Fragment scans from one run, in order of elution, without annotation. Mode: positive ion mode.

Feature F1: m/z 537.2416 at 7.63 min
[
119.0802: 128
123.1226: 147
136.0554: 131
136.0732: 156
138.0567: 140
140.0821: 128
153.0181: 119
154.0206: 140
179.8274: 165
195.1342: 135
199.0204: 654
200.0266: 165
200.9498: 122
321.1289: 1000
323.1191: 147
368.1312: 239
380.1850: 135
443.2387: 135
445.2230: 183
448.2607: 124
490.2390: 303
499.3201: 131
]

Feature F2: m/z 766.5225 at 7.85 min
[
60.9527: 135
80.9502: 119
109.1034: 152
125.0069: 135
176.0649: 121
184.0732: 1000
186.0840: 114
190.9942: 125
277.2111: 129
310.2985: 119
315.1954: 110
366.7293: 141
398.7672: 143
467.3605: 179
467.3889: 166
589.4796: 247
590.4869: 121
607.4913: 125
627.5389: 258
629.5411: 208
726.4926: 116
763.6189: 141
]

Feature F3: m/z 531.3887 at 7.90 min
[
160.9880: 100
162.1048: 63
164.1052: 71
169.9625: 66
175.0325: 56
178.0540: 99
184.0693: 76
302.1865: 63
309.2069: 53
312.7931: 54
337.2657: 69
343.2202: 58
384.3400: 105
387.1940: 64
401.1922: 74
437.8719: 56
439.2040: 77
474.3099: 84
475.2845: 76
489.2488: 82
529.2729: 84
531.3884: 1000
]

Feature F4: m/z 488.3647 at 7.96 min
[
85.0628: 179
165.1051: 211
184.1369: 344
195.1206: 174
209.1331: 197
211.0867: 252
221.0794: 220
251.1161: 202
259.3152: 225
266.2820: 216
286.2043: 243
306.1597: 284
311.1782: 183
319.6579: 197
322.1363: 280
322.2433: 225
350.9902: 271
384.2467: 261
427.3049: 229
429.2713: 294
469.1252: 261
488.3671: 1000
]

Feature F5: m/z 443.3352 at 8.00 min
[
97.1030: 88
99.0400: 98
140.0659: 82
149.9456: 92
150.0941: 79
154.0973: 100
168.0787: 81
179.9984: 87
184.1693: 100
185.1498: 66
187.1079: 78
235.9549: 71
261.1367: 78
283.2795: 92
284.2673: 134
300.2961: 72
340.2771: 87
340.3247: 146
341.3184: 81
385.2645: 85
420.0751: 92
443.3367: 1000
]

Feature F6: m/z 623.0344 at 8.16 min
[
97.1030: 304
145.0611: 257
213.0871: 241
226.9763: 265
229.9749: 245
243.1292: 237
277.8622: 225
349.9751: 277
351.9554: 229
367.9678: 237
369.9762: 249
371.9594: 241
413.9779: 368
426.3070: 273
429.2713: 340
455.9792: 478
477.9946: 376
478.9910: 296
540.0095: 1000
558.0228: 344
620.3713: 229
623.0336: 739
]

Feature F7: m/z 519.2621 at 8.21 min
[
132.1080: 118
136.0519: 154
152.0779: 116
161.0913: 156
165.1278: 114
166.0897: 107
184.0692: 142
184.1798: 142
188.0332: 126
220.1284: 156
251.0546: 130
296.8848: 109
307.1060: 109
315.1492: 161
319.1779: 109
363.1718: 133
382.7591: 161
457.2954: 121
473.2322: 114
516.3599: 118
517.3298: 126
519.2568: 1000
]

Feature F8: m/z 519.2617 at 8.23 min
[
110.0835: 93
177.1135: 118
186.9499: 118
193.1954: 112
198.1870: 118
251.0434: 144
256.8210: 91
268.3097: 114
270.3094: 112
283.2824: 100
307.1130: 100
307.1471: 128
341.2050: 114
344.1414: 123
344.2188: 139
363.1665: 130
364.1717: 123
403.3250: 105
421.2896: 107
515.3668: 105
517.3717: 107
519.2614: 1000
]

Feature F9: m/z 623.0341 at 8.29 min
[
125.1335: 281
164.7934: 264
180.0995: 260
184.0692: 281
203.0774: 264
203.9593: 273
220.1344: 244
232.0442: 285
236.8745: 252
245.9451: 264
264.2655: 293
311.2935: 260
336.2696: 244
455.9835: 422
532.2539: 260
539.8754: 248
540.0115: 1000
558.0178: 236
559.0100: 244
604.1750: 269
621.4285: 260
623.0289: 914
]

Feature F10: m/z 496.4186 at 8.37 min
[
89.0557: 91
133.0854: 225
140.0703: 140
151.1038: 91
177.1161: 110
203.1198: 138
226.0425: 97
229.1493: 103
277.1366: 107
302.1690: 105
309.1167: 99
321.7435: 93
322.3380: 93
325.3189: 91
339.2066: 140
378.3307: 112
391.3784: 97
419.2396: 99
430.3917: 91
442.2208: 120
493.2092: 99
494.5635: 1000
]

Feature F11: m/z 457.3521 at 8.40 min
[
121.9058: 68
126.0691: 88
147.1591: 61
180.0860: 57
213.0228: 64
218.1303: 73
228.0973: 56
235.0850: 104
247.2123: 92
261.1361: 108
298.2494: 65
312.3077: 62
336.1819: 57
353.2238: 62
369.2341: 61
372.1811: 57
382.3507: 83
392.3384: 88
393.3273: 91
399.2352: 64
439.3535: 81
457.3488: 1000
]

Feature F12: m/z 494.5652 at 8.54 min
[
85.1030: 107
89.0575: 98
117.0971: 91
119.0497: 103
136.0645: 103
165.0921: 103
242.2825: 110
247.1747: 105
256.1203: 130
270.8682: 92
274.8313: 110
307.1022: 149
321.2656: 103
325.1035: 98
345.1225: 105
363.1783: 91
364.1739: 110
385.1507: 94
398.3379: 121
398.3775: 83
441.1758: 163
494.5673: 1000
]

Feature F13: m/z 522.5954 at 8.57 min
[
87.0431: 113
133.0992: 143
164.9287: 113
170.9590: 94
184.0736: 130
186.0161: 106
189.0267: 100
194.2052: 111
209.1271: 57
213.0752: 102
263.1704: 106
270.3180: 70
319.1743: 70
383.3350: 91
403.1772: 74
412.3047: 77
441.3496: 76
463.3516: 79
466.3517: 72
477.4231: 72
519.5676: 62
522.5983: 1000
]

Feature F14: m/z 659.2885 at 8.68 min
[
111.1163: 94
117.0888: 86
140.0682: 141
173.9508: 124
188.0880: 98
188.9833: 77
265.2775: 98
280.8591: 114
296.9881: 79
301.1372: 118
319.2246: 92
364.2443: 104
390.2984: 100
469.2372: 98
523.4360: 100
563.3867: 96
579.2079: 83
582.2343: 189
610.5838: 84
622.9649: 81
639.3173: 259
659.2878: 1000
]

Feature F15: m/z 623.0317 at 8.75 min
[
101.0600: 335
125.9912: 289
150.0964: 279
173.0264: 330
184.0762: 335
235.0792: 340
242.2805: 289
245.9235: 294
264.2691: 503
291.1181: 310
331.9439: 284
331.9791: 315
333.9482: 482
393.3199: 371
413.9736: 294
415.9983: 365
476.0072: 391
477.9883: 421
540.0090: 604
558.0216: 1000
621.0209: 284
623.0294: 558
]

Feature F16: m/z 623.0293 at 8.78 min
[
81.0700: 317
117.0908: 288
129.9623: 303
182.9652: 279
184.9630: 284
241.2573: 288
264.2642: 1000
267.9460: 313
282.2822: 567
287.9453: 313
324.2121: 293
340.2546: 288
413.9856: 356
415.9763: 298
477.9878: 558
521.2817: 476
539.3090: 351
540.0029: 721
558.0250: 351
603.0665: 288
620.0106: 341
623.0287: 976
]

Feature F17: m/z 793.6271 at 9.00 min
[
137.0449: 84
166.9258: 84
178.1201: 84
184.0743: 1000
185.0773: 180
186.0837: 90
220.1697: 93
236.1644: 146
277.2292: 92
341.2915: 89
604.5169: 84
605.5429: 296
606.5591: 170
634.4173: 93
653.5604: 135
655.5692: 104
657.5710: 123
751.5431: 92
754.6198: 93
789.6183: 84
790.5538: 98
790.6241: 95
]

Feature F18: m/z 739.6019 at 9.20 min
[
153.0525: 87
164.0057: 92
167.0644: 109
168.0628: 90
184.0746: 760
184.1122: 101
185.0772: 187
186.0793: 268
270.0575: 93
345.2334: 128
377.3760: 101
380.2894: 107
381.2979: 1000
382.3011: 361
385.2343: 126
386.2474: 89
423.1761: 90
577.5204: 95
602.5192: 114
603.5334: 190
735.6767: 98
736.5656: 126
]

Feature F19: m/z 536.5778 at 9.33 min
[
88.0494: 175
111.0261: 113
149.1408: 123
184.8920: 209
193.0767: 101
254.9799: 105
281.2872: 119
282.2783: 111
283.2849: 129
284.3005: 107
285.3002: 105
287.1970: 113
299.3045: 101
321.0844: 123
324.3268: 125
340.0641: 99
356.2418: 101
411.3085: 97
446.9951: 91
495.2821: 99
496.2647: 139
536.5728: 1000
]

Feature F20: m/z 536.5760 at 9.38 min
[
128.0296: 124
135.1225: 136
168.0654: 139
188.7752: 157
265.2690: 150
281.1750: 122
282.0757: 146
282.1792: 113
282.2837: 566
283.2822: 293
284.2700: 153
326.2408: 120
350.2524: 129
373.0136: 139
383.2802: 153
439.2034: 113
445.2689: 146
474.4868: 141
487.3945: 120
494.3706: 124
495.2726: 200
536.5788: 1000
]

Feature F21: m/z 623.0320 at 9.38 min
[
157.1196: 265
204.9738: 301
252.0173: 283
264.2708: 770
265.2693: 248
290.9312: 243
312.9297: 274
366.1922: 230
393.9691: 389
398.9730: 265
411.9839: 261
415.9802: 474
435.9974: 261
512.3383: 274
516.3189: 279
540.0001: 841
558.0219: 283
560.0074: 239
604.5801: 252
621.4161: 257
621.4561: 261
623.0244: 1000
]

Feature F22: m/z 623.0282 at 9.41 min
[
88.0400: 315
124.1149: 330
191.1424: 281
201.1133: 291
206.9738: 281
252.2699: 394
264.2675: 862
282.2751: 301
308.9445: 310
381.2904: 305
387.8588: 340
455.9925: 552
475.9927: 419
477.9914: 335
534.6916: 340
539.9121: 389
540.0024: 1000
558.0143: 345
604.6017: 350
619.4382: 345
621.4163: 576
623.0261: 995
]

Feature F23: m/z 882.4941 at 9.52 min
[
181.1252: 166
184.0692: 138
243.0544: 138
249.1728: 120
283.0154: 134
285.0046: 134
303.9893: 197
305.9804: 1000
307.9810: 127
413.0557: 138
486.1843: 122
543.0159: 118
566.2438: 125
578.5325: 156
602.2415: 125
605.5339: 134
677.5545: 125
688.6100: 129
825.6310: 145
878.0135: 175
879.8109: 159
882.4916: 283
]

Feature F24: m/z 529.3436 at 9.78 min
[
136.0648: 164
182.0763: 133
184.8901: 133
211.0500: 182
230.0772: 153
305.1319: 259
340.2841: 126
345.1637: 124
361.0679: 131
361.1920: 1000
363.1748: 119
417.2189: 223
417.2560: 236
417.3008: 137
418.2169: 164
421.2285: 131
472.3378: 128
473.3146: 119
474.2757: 119
485.2865: 128
526.4138: 119
527.3999: 153
]

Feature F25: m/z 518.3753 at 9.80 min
[
95.0821: 157
136.1157: 115
149.0169: 117
151.0720: 123
157.0051: 113
181.1921: 146
254.1425: 132
266.2849: 115
267.0217: 119
294.8196: 149
305.1286: 276
307.1408: 136
311.3250: 132
361.1914: 1000
362.1899: 209
417.2513: 561
418.2581: 151
432.3734: 125
442.7057: 142
473.3271: 291
515.3544: 341
516.3410: 125
]

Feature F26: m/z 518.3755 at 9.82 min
[
125.0957: 395
128.0814: 354
149.0290: 442
161.1367: 524
180.1180: 347
270.3157: 578
351.2391: 354
361.1916: 1000
361.2262: 381
362.1922: 333
363.2048: 320
383.8059: 401
397.3714: 361
403.2050: 605
417.2530: 456
417.8162: 354
422.3957: 320
474.2998: 354
515.3116: 415
515.3643: 333
516.3635: 449
518.3752: 415
]

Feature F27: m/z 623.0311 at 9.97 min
[
124.1215: 187
133.0829: 173
171.0758: 212
204.9738: 182
252.2677: 263
264.2679: 1000
265.2832: 207
282.2793: 196
393.9648: 187
449.8315: 182
455.9981: 221
475.9838: 221
477.0143: 207
477.9814: 321
540.0073: 268
541.0089: 285
558.0129: 475
558.0726: 184
559.0316: 207
604.5831: 212
621.4559: 190
623.0391: 827
]

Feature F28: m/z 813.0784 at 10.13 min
[
101.0967: 161
115.0734: 103
117.0917: 354
118.0932: 112
157.0999: 108
175.1389: 134
184.0744: 1000
186.1227: 129
201.1219: 112
215.1392: 122
233.1767: 373
244.1648: 220
274.1929: 125
303.7054: 124
329.2606: 114
627.5272: 105
674.5264: 110
728.4816: 122
809.5778: 192
810.6008: 361
811.5245: 108
813.0888: 183
]

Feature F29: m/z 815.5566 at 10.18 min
[
117.0895: 195
120.9639: 95
175.1328: 321
176.0250: 95
184.0742: 1000
185.0730: 131
186.1241: 179
188.1966: 112
200.1239: 150
215.1432: 112
233.1773: 109
252.1497: 98
273.1933: 101
302.2071: 192
302.7045: 120
313.1372: 95
331.2360: 95
367.2770: 94
565.4001: 94
675.6334: 122
812.5959: 265
815.5559: 231
]

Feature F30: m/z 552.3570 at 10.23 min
[
115.9578: 120
116.0927: 129
132.9868: 137
162.9104: 116
235.2253: 125
242.1396: 222
276.0324: 141
279.1190: 131
282.2769: 232
283.2614: 295
295.2760: 166
296.2610: 191
297.2683: 183
298.2289: 129
299.3009: 125
314.2888: 106
509.3957: 118
509.5455: 170
510.5494: 122
550.6275: 1000
550.6765: 262
552.3553: 525
]

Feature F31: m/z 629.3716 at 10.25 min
[
80.9501: 125
158.1554: 138
190.9039: 94
223.1646: 89
226.1171: 103
261.1747: 122
266.2751: 122
277.1563: 96
355.0942: 92
355.2815: 85
399.2272: 92
473.3747: 85
479.9583: 127
488.9493: 90
553.1607: 87
573.4800: 179
585.3752: 114
587.5269: 118
610.6168: 89
627.4119: 102
627.6211: 90
629.3725: 1000
]

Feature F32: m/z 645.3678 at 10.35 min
[
89.0649: 149
118.0972: 152
125.0844: 342
130.0685: 198
130.1647: 311
165.0892: 149
250.2434: 166
252.2703: 308
262.2489: 463
264.2693: 463
279.2713: 149
282.2757: 248
307.1049: 176
363.1714: 412
377.0513: 154
476.3045: 152
559.8797: 202
617.4133: 161
623.5880: 164
630.6266: 198
642.4847: 219
645.3654: 1000
]

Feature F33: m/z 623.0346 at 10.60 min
[
115.0817: 494
157.1207: 415
186.1270: 388
213.1155: 388
253.0690: 375
264.2693: 868
264.3160: 401
269.2609: 395
342.2480: 395
390.7883: 349
398.9450: 415
414.9683: 382
579.6320: 415
589.5036: 368
618.3476: 388
619.3597: 783
619.5201: 421
620.3701: 737
620.7076: 408
621.2476: 388
621.3697: 382
623.0308: 1000
]

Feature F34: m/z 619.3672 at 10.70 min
[
117.0926: 140
135.1176: 142
207.9582: 172
222.8880: 142
223.8774: 157
233.1682: 147
249.9792: 142
264.2717: 167
291.9390: 155
387.9479: 147
395.9722: 152
434.9304: 160
475.9918: 234
477.9892: 194
540.0065: 314
543.4592: 140
559.5234: 282
560.5219: 204
573.3687: 180
616.5797: 187
617.4354: 212
619.3625: 1000
]

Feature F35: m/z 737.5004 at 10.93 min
[
64.9937: 120
164.0119: 146
184.0741: 1000
185.0797: 197
187.0781: 200
203.1259: 139
344.7803: 131
439.2089: 188
455.3390: 143
497.2624: 136
511.2605: 134
511.3729: 148
538.3396: 122
577.5384: 141
620.5366: 134
623.3875: 314
623.4764: 171
639.3802: 127
679.4537: 183
734.0140: 153
735.4514: 728
735.5643: 188
]

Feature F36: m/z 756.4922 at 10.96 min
[
68.0020: 101
87.0469: 113
115.0802: 110
177.1190: 96
184.0733: 1000
200.1207: 218
200.1422: 101
215.1668: 139
229.1496: 99
235.1616: 131
258.1654: 153
261.1751: 117
293.6982: 141
309.2246: 125
323.3433: 96
364.8666: 131
389.2896: 92
496.3448: 125
572.9337: 103
701.4291: 103
752.9999: 94
754.5444: 169
]

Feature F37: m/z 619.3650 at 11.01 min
[
207.1397: 287
247.9505: 266
249.1476: 261
265.2770: 319
282.2808: 314
290.2163: 319
302.8258: 292
305.2833: 271
333.2108: 261
344.1190: 282
388.1642: 287
455.9941: 548
497.2793: 282
540.0038: 495
541.0258: 346
557.2357: 292
558.0261: 447
571.5253: 277
573.3476: 463
573.4182: 426
592.0165: 282
619.3667: 1000
]

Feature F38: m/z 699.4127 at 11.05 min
[
98.9845: 86
107.0842: 121
138.1269: 134
150.1109: 83
157.1269: 107
219.2034: 95
234.1687: 81
242.2897: 132
253.2750: 123
311.2935: 109
319.2134: 127
328.2837: 81
333.2183: 86
452.3441: 95
475.2886: 121
599.5325: 84
601.5095: 81
605.5585: 100
629.4655: 93
633.0364: 86
680.4434: 97
699.4142: 1000
]

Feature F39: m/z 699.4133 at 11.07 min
[
99.0754: 107
117.0907: 190
131.0272: 114
142.0747: 134
203.0630: 116
224.0980: 151
302.1170: 109
333.2434: 138
339.2797: 116
346.2166: 114
359.0758: 134
413.3245: 116
417.2474: 105
597.4701: 116
605.5515: 219
631.4940: 120
637.4447: 109
646.3740: 114
653.5551: 112
679.4492: 109
697.5802: 147
699.4141: 1000
]

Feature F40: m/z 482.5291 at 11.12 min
[
107.9746: 175
142.1234: 307
143.1263: 184
156.1444: 134
171.0290: 192
184.8871: 137
223.1141: 131
225.2511: 184
247.0997: 164
254.2836: 386
258.2795: 249
267.2587: 131
309.1610: 148
311.2947: 271
344.3158: 307
381.3135: 145
384.3472: 134
398.9849: 140
464.5089: 208
480.3023: 129
480.5444: 318
482.5294: 1000
]

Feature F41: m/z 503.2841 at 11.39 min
[
121.0997: 114
123.1206: 116
184.0722: 94
200.0692: 98
206.9856: 92
225.1025: 109
255.1294: 98
268.9812: 109
273.0258: 92
273.1408: 125
279.0663: 96
281.8994: 136
284.8105: 155
300.3374: 103
307.0822: 96
338.2999: 127
346.9871: 90
457.2795: 328
458.2894: 120
501.1883: 96
501.4554: 212
503.2845: 1000
]

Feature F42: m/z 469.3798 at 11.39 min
[
80.9484: 626
124.0930: 589
133.0856: 542
184.8876: 383
184.9741: 467
190.9092: 495
203.1201: 551
208.1656: 477
213.1132: 580
232.7415: 383
242.9991: 383
268.3035: 383
287.1768: 1000
356.0733: 421
360.4038: 580
376.9639: 402
380.0578: 383
400.9895: 448
411.2001: 533
466.5339: 495
467.3907: 393
467.5478: 486
]

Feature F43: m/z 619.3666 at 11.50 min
[
93.0695: 274
177.1164: 242
227.2010: 292
253.1109: 251
255.1548: 315
256.1719: 251
260.1226: 311
265.2807: 265
283.2895: 297
308.8228: 301
311.0030: 274
361.0116: 329
385.9163: 237
395.9146: 393
475.9915: 329
501.4910: 292
540.0115: 553
577.0379: 256
604.4398: 265
617.3841: 279
617.6032: 288
619.3717: 1000
]

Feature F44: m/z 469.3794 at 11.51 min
[
80.9465: 480
157.0823: 530
182.8978: 540
208.8856: 510
279.0757: 440
287.1787: 1000
311.2968: 400
315.0150: 400
329.1772: 470
330.8203: 290
341.1974: 520
353.1080: 330
369.0966: 320
387.1857: 370
405.9638: 350
410.1720: 400
416.2000: 400
420.2169: 440
456.6748: 630
466.4072: 500
466.5446: 290
467.5395: 620
]

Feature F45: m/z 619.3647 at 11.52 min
[
88.0512: 99
96.9246: 109
117.0950: 118
157.0848: 107
249.1570: 90
264.2727: 165
297.2889: 102
309.9480: 93
322.2035: 125
396.0087: 101
413.9691: 142
415.9687: 173
451.0045: 91
530.3704: 91
540.0047: 184
552.3195: 93
558.0195: 94
566.4612: 118
574.3693: 99
616.5801: 237
617.3994: 166
619.3655: 1000
]

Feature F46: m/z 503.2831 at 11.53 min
[
95.0841: 191
192.1084: 160
241.0968: 166
242.2835: 152
259.2446: 144
261.1493: 146
278.3194: 149
305.1898: 135
364.3197: 135
371.1506: 152
374.8438: 180
386.8537: 157
399.2515: 130
402.4034: 146
444.3471: 135
445.2191: 160
457.2812: 337
460.2377: 160
460.7880: 160
501.3277: 135
501.5126: 122
503.2828: 1000
]

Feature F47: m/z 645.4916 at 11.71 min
[
54.9824: 62
169.9387: 74
184.8950: 67
202.2393: 57
226.9605: 62
263.0021: 62
264.2687: 132
282.2756: 79
283.3185: 77
341.3914: 66
375.2085: 74
468.9943: 57
474.3432: 60
554.5679: 65
569.3593: 66
577.5324: 57
587.4317: 70
605.9436: 70
608.4179: 1000
609.4296: 226
641.9182: 60
643.4777: 82
]

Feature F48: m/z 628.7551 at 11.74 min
[
115.0243: 70
117.0908: 67
186.1219: 83
190.0721: 66
200.1259: 75
203.1397: 74
215.1432: 68
226.9580: 64
301.1229: 86
381.1935: 70
418.2528: 63
423.3565: 68
467.7994: 74
474.3159: 85
475.3015: 75
530.3765: 400
531.3806: 107
553.1703: 74
586.4376: 1000
587.4390: 328
591.0209: 85
611.3542: 63
]

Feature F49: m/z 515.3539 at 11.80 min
[
90.9759: 112
107.9729: 113
137.0570: 106
155.1059: 98
190.0507: 98
243.2938: 125
256.2637: 189
264.0780: 110
269.0337: 106
283.2608: 200
310.8351: 127
347.2616: 102
363.7934: 125
389.3648: 134
426.7962: 121
457.3647: 96
458.2664: 106
470.3063: 172
473.2768: 121
513.3367: 108
513.3943: 129
515.3560: 1000
]

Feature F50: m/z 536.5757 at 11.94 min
[
155.9730: 60
165.0929: 78
198.8614: 85
214.2254: 50
254.8937: 52
256.2678: 96
264.2679: 70
264.3160: 62
269.3000: 64
281.2903: 48
282.2797: 178
282.3082: 62
283.2714: 47
284.2959: 127
299.3032: 90
318.7889: 53
348.0793: 49
407.1297: 49
450.3205: 49
492.5863: 55
534.5468: 62
536.5775: 1000
]

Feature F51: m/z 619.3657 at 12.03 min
[
109.0991: 140
206.8994: 118
206.9738: 116
226.9479: 180
251.0243: 142
252.2699: 104
263.2380: 137
264.2646: 135
278.1401: 114
280.2559: 114
281.1051: 114
360.3087: 137
458.0012: 114
478.9791: 110
487.4648: 131
515.3214: 129
521.0001: 116
533.4099: 123
574.3563: 133
617.4026: 173
617.4603: 148
619.3707: 1000
]

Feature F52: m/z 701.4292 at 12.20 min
[
107.9643: 143
140.0703: 124
177.1134: 132
216.9195: 264
226.9519: 168
227.2005: 149
255.2115: 162
307.1059: 187
321.1340: 124
332.2210: 185
336.8055: 162
420.3066: 121
446.9401: 135
447.2763: 135
461.3894: 141
572.3763: 138
591.4121: 187
633.5062: 143
645.3891: 146
698.4508: 226
698.9821: 157
701.4332: 1000
]

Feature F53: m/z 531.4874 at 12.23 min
[
90.9767: 160
95.0861: 208
115.0777: 175
115.1054: 190
135.0049: 157
145.1862: 199
158.9670: 196
226.9504: 332
232.0413: 202
233.2328: 169
249.0475: 205
256.2576: 202
259.0526: 208
268.3000: 166
284.2980: 154
325.8105: 246
388.1607: 208
398.1640: 172
420.3274: 187
528.5475: 240
529.5656: 157
531.4896: 1000
]

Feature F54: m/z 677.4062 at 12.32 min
[
80.9483: 99
91.0552: 127
184.8845: 116
216.9242: 273
254.2533: 103
258.1605: 135
270.0478: 116
283.0807: 105
291.2161: 107
292.3008: 165
310.3121: 107
443.3583: 103
446.2720: 114
491.2420: 103
511.2545: 127
585.5338: 105
642.7354: 116
673.6533: 109
674.6634: 302
675.4189: 107
675.6355: 129
677.4039: 1000
]

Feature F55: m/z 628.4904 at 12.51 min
[
90.9797: 114
133.0881: 88
149.0514: 100
158.9645: 100
218.9189: 90
219.0392: 122
242.2818: 88
311.3015: 86
312.1929: 114
453.1490: 84
472.3217: 128
559.7556: 100
560.5034: 1000
560.5775: 128
561.5051: 444
562.5002: 86
585.5359: 84
601.5460: 100
607.5773: 94
625.9064: 86
626.2944: 81
626.3541: 86
]

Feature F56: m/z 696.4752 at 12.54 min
[
131.0341: 105
200.1167: 124
226.9491: 133
264.8532: 114
292.3062: 98
301.1264: 105
311.2997: 121
359.2080: 117
371.1582: 112
481.0786: 133
490.7315: 130
539.5862: 153
542.6827: 146
560.5030: 1000
561.4953: 453
562.5077: 162
645.3541: 103
693.4490: 144
693.4894: 167
693.5609: 103
694.4471: 124
694.6217: 160
]

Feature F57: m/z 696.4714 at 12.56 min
[
87.0426: 77
91.0566: 89
166.1144: 86
221.2286: 97
225.1516: 72
309.2765: 89
310.3062: 71
366.1144: 72
415.2136: 93
478.9548: 77
481.2545: 78
503.3275: 72
521.0337: 80
543.3790: 71
560.5009: 1000
561.4991: 171
562.5141: 91
562.6043: 102
633.5049: 72
639.4874: 88
692.4089: 91
694.6303: 118
]

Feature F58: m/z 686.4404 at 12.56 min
[
89.0608: 85
115.0770: 115
130.9856: 73
131.0356: 90
148.0977: 90
165.1141: 92
196.8586: 83
266.8417: 75
301.3248: 78
325.9628: 88
341.0194: 93
408.3442: 95
560.5025: 1000
561.5047: 360
562.4968: 135
564.4399: 77
596.4132: 90
603.3998: 77
619.5220: 78
660.9258: 102
683.4518: 83
686.4347: 107
]

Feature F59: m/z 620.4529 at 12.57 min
[
151.0712: 107
207.0585: 85
277.0590: 98
282.2821: 90
307.1113: 83
342.2098: 98
423.3296: 96
461.7586: 102
502.5028: 103
515.3142: 135
540.0079: 146
552.9429: 85
560.4985: 1000
561.1531: 103
561.4988: 413
561.6268: 83
562.4894: 105
563.5099: 87
577.5974: 85
617.4307: 94
617.5789: 155
618.5854: 173
]

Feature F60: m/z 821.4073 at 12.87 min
[
126.0578: 111
157.1110: 143
157.1394: 99
157.1693: 89
158.0955: 145
159.0965: 123
160.1318: 104
218.9204: 82
372.2545: 94
399.2266: 109
573.4744: 87
664.4692: 84
665.4688: 78
678.6195: 78
685.4308: 1000
685.5368: 89
685.5897: 80
686.4347: 590
687.4424: 106
808.3289: 84
818.6758: 80
819.5185: 89
]

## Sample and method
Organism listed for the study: Homo sapiens
MS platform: maXis
Preparation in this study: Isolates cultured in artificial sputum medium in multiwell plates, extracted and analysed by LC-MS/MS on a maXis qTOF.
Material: culture
Medium: artificial sputum medium
Study: CF Strains ASM Media
Tags: Cystic Fibrosis, isolates, pathogen
Accession: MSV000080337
